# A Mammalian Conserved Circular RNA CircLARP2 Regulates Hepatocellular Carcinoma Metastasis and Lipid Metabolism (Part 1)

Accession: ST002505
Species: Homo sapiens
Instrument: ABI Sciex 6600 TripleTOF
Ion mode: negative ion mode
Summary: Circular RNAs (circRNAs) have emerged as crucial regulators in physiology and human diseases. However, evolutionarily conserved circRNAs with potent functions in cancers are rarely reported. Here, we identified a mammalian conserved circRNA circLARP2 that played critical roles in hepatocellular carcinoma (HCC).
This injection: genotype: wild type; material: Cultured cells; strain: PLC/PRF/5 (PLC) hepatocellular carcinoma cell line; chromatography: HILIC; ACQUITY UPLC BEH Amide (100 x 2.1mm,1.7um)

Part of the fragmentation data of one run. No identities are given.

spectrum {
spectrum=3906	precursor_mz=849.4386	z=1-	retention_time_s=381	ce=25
idx,MZ,Abundance
1,94.0569,50
2,161.9455,62
3,199.9401,53
4,258.8287,47
5,302.2523,51
6,413.2261,65
7,669.1604,59
8,781.4465,100
9,828.2487,64
}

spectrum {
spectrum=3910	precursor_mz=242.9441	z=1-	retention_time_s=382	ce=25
idx,MZ,Abundance
1,146.9607,28
2,174.9559,100
}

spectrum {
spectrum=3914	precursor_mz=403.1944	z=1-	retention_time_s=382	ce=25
idx,MZ,Abundance
1,96.9690,10
2,234.7362,9
3,247.8858,8
4,301.9540,17
5,318.1575,9
6,367.0416,9
7,403.1964,100
}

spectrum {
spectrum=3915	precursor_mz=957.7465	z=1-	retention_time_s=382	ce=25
idx,MZ,Abundance
1,81.8856,12
2,254.3058,14
3,301.9521,26
4,376.2092,14
5,571.8470,17
6,651.4905,100
7,889.7529,48
}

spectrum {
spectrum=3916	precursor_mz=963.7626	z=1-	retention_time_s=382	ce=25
idx,MZ,Abundance
1,112.9852,19
2,154.8181,20
3,215.7462,34
4,283.2649,83
5,333.9516,23
6,351.2534,76
7,495.4899,24
8,533.4307,21
9,589.5201,100
10,647.3271,24
11,858.4119,23
}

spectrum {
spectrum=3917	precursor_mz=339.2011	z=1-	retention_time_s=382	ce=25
idx,MZ,Abundance
1,89.0227,5
2,112.9852,7
3,186.9393,6
4,286.6978,5
5,303.0446,5
6,318.1261,5
7,339.2004,100
}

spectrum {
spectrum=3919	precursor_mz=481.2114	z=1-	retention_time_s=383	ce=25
idx,MZ,Abundance
1,129.8908,4
2,146.9606,6
3,174.9560,34
4,285.0103,4
5,301.9025,7
6,326.9850,4
7,371.2212,4
8,413.1656,7
9,413.2239,100
}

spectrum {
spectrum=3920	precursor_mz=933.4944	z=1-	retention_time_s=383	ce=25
idx,MZ,Abundance
1,128.1045,28
2,283.2449,36
3,292.0986,26
4,327.2352,100
5,489.1468,29
6,550.9794,31
7,613.7568,29
8,865.5029,60
}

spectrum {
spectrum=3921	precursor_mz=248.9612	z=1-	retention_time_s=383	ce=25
idx,MZ,Abundance
1,112.9849,100
2,180.9120,8
3,180.9236,4
4,180.9732,3
}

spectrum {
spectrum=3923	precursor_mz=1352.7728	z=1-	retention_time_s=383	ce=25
idx,MZ,Abundance
1,87.0079,46
2,210.0932,15
3,290.0891,100
4,301.9430,18
5,333.2655,18
6,498.9510,21
7,1352.7723,26
}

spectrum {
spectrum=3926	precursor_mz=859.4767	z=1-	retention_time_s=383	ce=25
idx,MZ,Abundance
1,147.9839,19
2,216.1467,31
3,220.0074,14
4,253.2173,100
5,327.2337,28
6,356.6848,17
7,382.1996,17
8,791.4829,47
}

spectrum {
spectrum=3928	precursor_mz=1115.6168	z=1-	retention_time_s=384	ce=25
idx,MZ,Abundance
1,105.0537,32
2,368.2618,35
3,409.7613,40
4,873.8144,39
5,1115.6093,100
}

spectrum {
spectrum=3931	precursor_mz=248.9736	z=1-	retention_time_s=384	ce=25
idx,MZ,Abundance
1,112.9849,100
2,180.9120,8
3,180.9231,4
4,180.9733,3
5,248.9740,83
}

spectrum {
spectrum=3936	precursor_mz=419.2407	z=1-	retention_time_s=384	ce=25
idx,MZ,Abundance
1,112.9850,26
2,145.0510,13
3,174.9566,22
4,212.1611,14
5,214.2026,44
6,331.1062,13
7,333.0037,20
8,351.2553,38
9,375.1775,36
10,419.2406,100
}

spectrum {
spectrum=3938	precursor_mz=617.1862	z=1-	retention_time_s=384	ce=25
idx,MZ,Abundance
1,174.9557,72
2,206.1127,9
3,275.8784,9
4,413.2248,100
5,418.4896,9
6,481.2122,16
7,511.3565,10
}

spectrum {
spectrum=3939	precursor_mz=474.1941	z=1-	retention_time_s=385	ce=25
idx,MZ,Abundance
1,142.0518,39
2,184.9148,44
3,339.1916,44
4,341.2149,48
5,385.2086,77
6,429.1949,97
7,462.2991,51
8,474.1957,100
}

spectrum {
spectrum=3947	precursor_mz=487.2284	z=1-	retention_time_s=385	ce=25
idx,MZ,Abundance
1,83.9091,29
2,112.9851,100
3,160.0264,29
4,282.9355,30
5,283.2658,34
6,301.9059,52
7,351.2529,53
}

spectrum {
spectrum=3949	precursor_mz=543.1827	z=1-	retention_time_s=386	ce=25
idx,MZ,Abundance
1,146.9601,13
2,161.8266,10
3,174.9556,100
4,177.9987,11
5,266.9166,13
6,338.8805,21
7,413.2240,57
8,543.1811,53
}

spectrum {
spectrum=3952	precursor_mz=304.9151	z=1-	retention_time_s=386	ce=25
idx,MZ,Abundance
1,146.9608,17
2,174.9559,100
3,304.9141,3
}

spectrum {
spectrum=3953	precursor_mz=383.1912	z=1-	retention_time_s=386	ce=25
idx,MZ,Abundance
1,116.9278,21
2,178.9492,25
3,305.7752,8
4,314.9080,10
5,383.1904,100
}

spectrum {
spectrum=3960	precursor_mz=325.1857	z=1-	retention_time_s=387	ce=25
idx,MZ,Abundance
1,104.9536,5
2,126.9035,5
3,146.9611,4
4,146.9734,4
5,172.8540,4
6,174.9561,7
7,189.0084,24
8,279.8549,4
9,301.9497,12
10,325.1855,100
}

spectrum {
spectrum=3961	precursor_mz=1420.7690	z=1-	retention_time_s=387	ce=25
idx,MZ,Abundance
1,87.0083,100
2,217.9721,70
3,377.9010,80
4,652.5682,83
}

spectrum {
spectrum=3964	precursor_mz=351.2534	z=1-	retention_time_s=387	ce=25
idx,MZ,Abundance
1,130.9162,9
2,146.9608,46
3,164.9988,9
4,174.9566,17
5,213.8714,15
6,213.8953,17
7,214.9492,33
8,263.0320,10
9,267.0322,12
10,283.2654,100
11,307.0248,20
12,333.0045,38
13,351.2531,44
}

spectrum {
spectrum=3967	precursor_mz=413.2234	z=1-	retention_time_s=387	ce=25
idx,MZ,Abundance
1,133.9063,10
2,162.8557,11
3,175.0615,9
4,276.9175,18
5,413.2231,100
}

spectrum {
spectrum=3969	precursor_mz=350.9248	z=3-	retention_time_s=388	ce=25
idx,MZ,Abundance
1,97.3573,16
2,110.6641,14
3,146.9616,63
4,146.9831,18
5,174.9561,29
6,178.6170,14
7,214.1136,45
8,214.9483,88
9,282.8572,27
10,282.9350,19
11,283.2649,100
12,307.0245,44
13,333.0028,88
14,538.5640,16
15,800.0790,23
16,819.9291,18
17,998.0168,19
}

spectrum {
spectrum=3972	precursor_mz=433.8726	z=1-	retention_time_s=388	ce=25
idx,MZ,Abundance
1,88.5103,32
2,95.1902,28
3,174.9559,100
4,201.6078,29
5,217.9748,32
6,241.7136,29
7,296.9199,27
}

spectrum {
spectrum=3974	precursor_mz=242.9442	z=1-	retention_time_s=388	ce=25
idx,MZ,Abundance
1,146.9608,27
2,174.9559,100
}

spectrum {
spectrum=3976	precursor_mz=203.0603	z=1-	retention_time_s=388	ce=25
idx,MZ,Abundance
1,114.9379,7
2,118.9657,10
3,146.9604,2
4,156.9983,8
5,158.9971,5
6,161.0129,100
7,175.0637,2
8,184.9491,3
9,203.0604,23
}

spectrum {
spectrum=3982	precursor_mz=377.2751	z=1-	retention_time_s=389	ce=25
idx,MZ,Abundance
1,104.9530,52
2,150.9128,20
3,174.9555,32
4,182.1212,19
5,213.8523,51
6,240.9294,21
7,309.2816,100
8,377.2696,42
}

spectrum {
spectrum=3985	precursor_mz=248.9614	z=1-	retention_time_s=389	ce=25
idx,MZ,Abundance
1,112.9849,100
2,180.9120,8
3,180.9235,5
4,180.9733,2
}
